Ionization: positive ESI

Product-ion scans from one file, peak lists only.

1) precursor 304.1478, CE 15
mass	Rel. Int.
57.070	1
304.148	100

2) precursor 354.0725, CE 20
mass	Rel. Int.
167.052	100
188.027	59

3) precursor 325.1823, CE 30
mass	Rel. Int.
179.993	2
202.077	100
325.182	18

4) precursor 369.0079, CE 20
mass	Rel. Int.
236.031	100

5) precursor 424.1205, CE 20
mass	Rel. Int.
180.100	3
181.108	1
424.119	100

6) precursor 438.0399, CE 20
mass	Rel. Int.
92.049	78
438.040	100

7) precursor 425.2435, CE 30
mass	Rel. Int.
218.153	100
425.247	11

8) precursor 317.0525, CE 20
mass	Rel. Int.
79.021	2
317.052	100

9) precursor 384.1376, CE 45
mass	Rel. Int.
172.099	6
199.110	100

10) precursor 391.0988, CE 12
mass	Rel. Int.
199.036	1
391.099	100

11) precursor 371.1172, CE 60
mass	Rel. Int.
226.043	100

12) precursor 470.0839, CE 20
mass	Rel. Int.
165.078	100

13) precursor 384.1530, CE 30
mass	Rel. Int.
160.039	20
180.099	100
384.153	14

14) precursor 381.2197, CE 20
mass	Rel. Int.
226.134	5
381.219	100

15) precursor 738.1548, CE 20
mass	Rel. Int.
288.136	1
738.155	100

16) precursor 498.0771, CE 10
mass	Rel. Int.
301.130	2
498.077	100

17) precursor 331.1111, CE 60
mass	Rel. Int.
58.065	16
86.096	100

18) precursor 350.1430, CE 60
mass	Rel. Int.
83.029	2
109.044	100

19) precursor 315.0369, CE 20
mass	Rel. Int.
165.012	1
315.037	100

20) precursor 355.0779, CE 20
mass	Rel. Int.
218.075	71
355.078	100

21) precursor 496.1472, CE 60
mass	Rel. Int.
173.544	29
243.069	100

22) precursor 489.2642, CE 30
mass	Rel. Int.
279.091	100
388.144	2

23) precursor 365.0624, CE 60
mass	Rel. Int.
53.038	16
81.033	100

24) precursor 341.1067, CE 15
mass	Rel. Int.
114.037	1
140.016	2
341.106	100

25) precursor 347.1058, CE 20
mass	Rel. Int.
311.129	2
347.106	100

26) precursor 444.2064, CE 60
mass	Rel. Int.
91.054	100
174.127	11

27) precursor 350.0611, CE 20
mass	Rel. Int.
138.091	1
185.966	1
350.061	100

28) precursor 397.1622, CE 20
mass	Rel. Int.
155.070	100
397.162	83

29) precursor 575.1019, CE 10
mass	Rel. Int.
481.061	1
575.102	100

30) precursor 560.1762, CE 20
mass	Rel. Int.
131.049	5
560.176	100

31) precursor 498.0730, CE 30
mass	Rel. Int.
204.041	8
222.051	100

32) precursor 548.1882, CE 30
mass	Rel. Int.
429.114	100

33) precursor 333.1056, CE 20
mass	Rel. Int.
155.049	100
333.106	4

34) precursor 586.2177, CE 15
mass	Rel. Int.
422.168	91
568.212	100

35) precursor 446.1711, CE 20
mass	Rel. Int.
58.065	7
308.001	3
446.171	100

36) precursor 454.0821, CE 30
mass	Rel. Int.
203.054	7
288.044	100

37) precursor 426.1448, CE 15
mass	Rel. Int.
47.350	2
289.097	4
426.145	100

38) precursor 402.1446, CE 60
mass	Rel. Int.
91.054	100
120.081	5

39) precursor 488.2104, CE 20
mass	Rel. Int.
44.572	2
186.102	17
401.142	100
488.212	3

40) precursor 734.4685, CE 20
mass	Rel. Int.
158.117	100
576.385	80
734.470	83

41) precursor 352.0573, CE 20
mass	Rel. Int.
97.011	100
186.037	7
352.057	9

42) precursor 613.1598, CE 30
mass	Rel. Int.
484.114	7
613.160	100

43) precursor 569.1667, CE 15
mass	Rel. Int.
233.071	89
279.114	100

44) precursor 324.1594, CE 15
mass	Rel. Int.
282.113	3
324.159	100

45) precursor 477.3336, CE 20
mass	Rel. Int.
377.234	100
377.289	3

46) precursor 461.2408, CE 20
mass	Rel. Int.
419.198	6
461.241	100

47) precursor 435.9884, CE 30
mass	Rel. Int.
144.992	100
435.989	10

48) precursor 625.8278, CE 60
mass	Rel. Int.
127.018	100
217.922	37

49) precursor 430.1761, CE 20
mass	Rel. Int.
175.086	30
430.176	100

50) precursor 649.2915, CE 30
mass	Rel. Int.
387.131	48
466.118	100

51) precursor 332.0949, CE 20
mass	Rel. Int.
332.095	100
332.188	1

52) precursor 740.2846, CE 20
mass	Rel. Int.
309.161	99
520.202	100

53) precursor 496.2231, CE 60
mass	Rel. Int.
94.065	3
135.092	100

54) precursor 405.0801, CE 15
mass	Rel. Int.
282.032	31
300.043	100
405.082	86

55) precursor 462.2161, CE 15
mass	Rel. Int.
322.178	100
350.173	32
462.217	80

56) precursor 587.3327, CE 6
mass	Rel. Int.
120.045	2
555.309	2
587.334	100

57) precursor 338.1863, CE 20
mass	Rel. Int.
114.091	100
338.188	3

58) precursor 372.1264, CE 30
mass	Rel. Int.
288.070	100
330.117	97
372.128	49

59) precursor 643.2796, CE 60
mass	Rel. Int.
58.065	26
100.112	100

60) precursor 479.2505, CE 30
mass	Rel. Int.
219.062	100
259.182	3
